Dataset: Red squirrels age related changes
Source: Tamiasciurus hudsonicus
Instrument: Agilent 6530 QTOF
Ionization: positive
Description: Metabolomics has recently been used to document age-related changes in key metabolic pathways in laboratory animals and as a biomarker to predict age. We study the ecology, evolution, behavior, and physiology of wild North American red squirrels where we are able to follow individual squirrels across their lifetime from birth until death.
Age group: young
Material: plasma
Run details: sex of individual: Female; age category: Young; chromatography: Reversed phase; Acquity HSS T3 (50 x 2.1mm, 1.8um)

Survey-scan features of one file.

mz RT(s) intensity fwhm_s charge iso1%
144.063 1629 2.1e3 2 - -
167.068 1629 3.3e3 79 - -
787.608 1629 2.9e3 23 - -
304.944 1629 2.1e3 10 - -
874.701 1630 1.1e4 39 - -
801.685 1631 1.2e4 9 1 52
170.985 1631 2.2e3 23 - -
711.566 1631 2.1e3 25 - -
823.672 1631 2.5e3 12 1 59
185.111 1632 2.9e3 5 - -
917.731 1632 2.3e3 17 - -
144.972 1633 2.4e3 25 - -
910.763 1634 2.1e3 9 - -
875.710 1634 7.6e3 68 - -
305.019 1635 3.4e3 23 - -
890.810 1635 3.4e3 112 - -
210.009 1635 2.1e3 66 - -
933.743 1636 2.8e3 29 - -
869.734 1636 2.7e3 101 - -
827.705 1638 2.4e3 62 - -
753.469 1639 6.7e3 7 1 54
167.067 1639 3.2e3 10 - -
868.741 1639 3.5e3 104 - -
877.796 1640 1.0e4 106 - -
909.739 1641 3.0e3 32 - -
866.694 1641 2.1e3 6 - -
185.109 1642 3.1e3 8 - -
910.746 1643 2.1e3 19 1 68
144.066 1647 2.3e3 21 - -
865.722 1647 2.1e3 29 - -
842.667 1648 5.9e3 9 1 62
272.949 1648 2.6e3 59 - -
595.471 1648 3.4e3 36 - -
318.952 1648 2.1e3 49 - -
185.108 1649 2.7e3 3 - -
139.981 1649 2.7e3 24 - -
952.774 1649 2.4e3 9 - -
917.730 1649 2.1e3 11 - -
305.019 1649 3.4e3 16 - -
950.792 1650 2.1e3 34 - -
893.743 1651 2.3e3 29 - -
142.030 1652 2.2e3 5 - -
899.738 1653 4.0e3 12 - -
563.449 1654 2.2e3 36 - -
158.012 1655 3.1e3 166 - -
900.755 1655 2.6e3 9 - -
644.594 1656 4.4e3 7 1 50
608.999 1656 3.6e3 212 - -
698.591 1656 3.1e3 5 1 43
155.128 1656 2.6e3 178 - -
909.744 1657 2.4e3 8 1 76
891.762 1657 2.9e3 4 - -
779.615 1657 2.2e3 17 1 67
938.770 1661 2.1e3 16 - -
185.110 1661 2.8e3 8 - -
951.752 1662 3.9e3 36 - -
147.954 1662 2.9e3 69 - -
937.751 1662 2.7e3 20 - -
949.773 1663 2.8e3 6 - -
915.715 1664 4.0e3 39 - -
139.984 1664 2.7e3 11 - -
900.771 1664 2.4e3 7 - -
950.787 1664 2.2e3 16 - -
975.747 1665 2.4e3 58 - -
688.567 1666 2.4e3 22 1 58
976.801 1666 2.2e3 21 - -
917.740 1667 2.2e3 50 - -
916.719 1667 2.6e3 33 - -
955.770 1668 1.1e4 87 1 48
670.591 1668 4.3e3 5 - -
290.931 1668 2.6e3 5 - -
909.755 1668 2.6e3 22 - -
878.797 1669 3.3e3 51 - -
290.929 1669 3.1e3 123 - -
950.783 1670 2.3e3 17 - -
185.110 1670 2.8e3 5 - -
188.981 1673 2.4e3 6 - -
910.550 1673 2.1e3 54 - -
305.019 1674 3.2e3 21 - -
902.755 1674 3.0e3 5 - -
139.980 1674 2.3e3 4 - -
144.970 1675 2.3e3 13 - -
129.030 1675 2.7e3 88 - -
911.566 1675 2.1e3 68 - -
823.680 1676 4.9e3 50 1 61
167.068 1676 3.9e3 50 - -
185.111 1676 2.9e3 31 - -
867.740 1678 3.9e3 90 - -
886.679 1678 3.9e3 5 - -
815.701 1680 1.0e4 10 1 55
949.777 1680 3.4e3 71 - -
182.970 1680 6.1e3 3 1 22
902.766 1680 2.7e3 8 - -
900.785 1681 3.7e3 17 - -
976.813 1681 2.2e3 14 - -
187.984 1681 2.1e3 42 - -
272.950 1681 2.6e3 26 - -
170.983 1682 2.1e3 7 - -
633.510 1682 2.8e3 10 - -
305.008 1683 3.1e3 5 - -
272.949 1683 2.5e3 29 - -
619.528 1683 2.9e3 6 1 47
74.097 1684 4.5e3 174 - -
948.800 1685 3.7e3 76 - -
128.984 1686 2.3e3 4 - -
627.536 1686 2.2e3 37 - -
891.768 1688 2.7e3 31 - -
139.982 1688 2.5e3 23 - -
453.336 1688 2.2e3 72 - -
901.762 1689 4.6e3 7 - -
950.777 1689 2.2e3 15 - -
167.011 1689 8.4e3 212 - -
158.999 1690 3.9e3 118 - -
923.756 1691 2.2e3 32 - -
885.675 1692 7.1e3 49 1 67
898.778 1692 5.8e3 70 - -
305.013 1693 3.2e3 7 - -
683.574 1693 3.0e3 175 1 52
924.787 1693 2.1e3 6 - -
167.069 1694 3.1e3 4 - -
128.979 1694 2.5e3 11 - -
909.766 1694 2.4e3 27 - -
182.972 1695 6.3e3 20 - -
891.739 1695 2.9e3 15 - -
167.068 1696 3.4e3 29 - -
158.012 1697 3.4e3 46 - -
897.727 1698 3.9e3 9 - -
628.549 1698 2.5e3 13 - -
878.790 1698 2.1e3 6 - -
633.508 1698 1.2e4 10 1 42
701.551 1698 5.7e3 21 - -
80.948 1698 2.3e3 124 - -
862.711 1698 2.2e3 16 - -
139.979 1698 2.1e3 6 - -
305.013 1701 3.3e3 7 - -
702.554 1701 2.6e3 25 1 47
890.768 1701 2.1e3 24 - -
128.983 1701 2.7e3 14 - -
152.947 1702 2.2e3 176 - -
681.568 1704 3.5e3 19 - -
880.746 1705 6.1e3 69 - -
182.971 1705 5.8e3 5 - -
935.734 1706 2.9e3 36 1 71
645.545 1706 7.0e3 9 1 46
733.555 1706 2.7e3 24 1 55
899.773 1707 4.3e3 61 - -
891.738 1707 2.5e3 18 - -
926.810 1707 3.8e3 66 - -
185.109 1708 2.9e3 5 - -
862.700 1708 2.9e3 21 - -
896.706 1709 7.6e3 22 - -
658.611 1709 2.6e3 7 - -
875.723 1710 2.5e3 22 - -
951.753 1710 2.3e3 18 - -
139.981 1710 2.2e3 6 - -
861.693 1711 4.6e3 31 - -
687.567 1711 4.4e3 77 - -
129.031 1711 2.9e3 49 - -
688.567 1712 2.4e3 49 - -
367.336 1712 2.3e3 22 - -
879.746 1713 9.3e3 77 - -
895.703 1714 1.2e4 27 - -
897.717 1714 3.8e3 21 - -
682.574 1714 2.4e3 20 - -
845.674 1714 2.3e3 18 1 52
717.552 1715 2.5e3 9 1 66
927.799 1716 2.8e3 54 - -
855.743 1716 1.2e4 47 1 66
599.506 1716 2.6e3 15 - -
139.982 1717 2.5e3 10 - -
694.649 1717 2.1e3 28 - -
272.950 1717 2.1e3 13 - -
949.755 1718 3.2e3 21 1 70
914.813 1718 2.9e3 40 - -
915.796 1718 2.1e3 10 - -
881.517 1718 3.1e3 11 1 75
928.831 1719 6.9e3 37 - -
290.927 1719 2.6e3 6 - -
305.019 1719 3.2e3 33 - -
393.298 1720 4.3e3 165 - -
143.031 1720 4.1e3 22 - -
925.763 1720 2.5e3 28 - -
923.754 1721 3.1e3 20 - -
719.572 1721 2.7e3 17 1 46
666.620 1721 1.0e4 20 - -
921.750 1721 7.7e3 15 - -
932.780 1721 4.2e3 79 - -
893.749 1721 2.8e3 26 - -
902.784 1722 4.9e3 38 - -
185.111 1722 2.6e3 5 - -
767.614 1722 2.8e3 12 - -
954.030 1723 9.3e3 10 - -
659.691 1723 6.2e3 7 1 46
931.041 1723 5.6e3 10 - -
176.966 1723 5.0e3 9 - -
899.033 1723 4.5e3 10 1 72
305.068 1723 3.4e3 4 - -
155.011 1723 3.2e3 9 - -
98.957 1723 2.7e3 9 - -
80.940 1723 2.5e3 9 - -
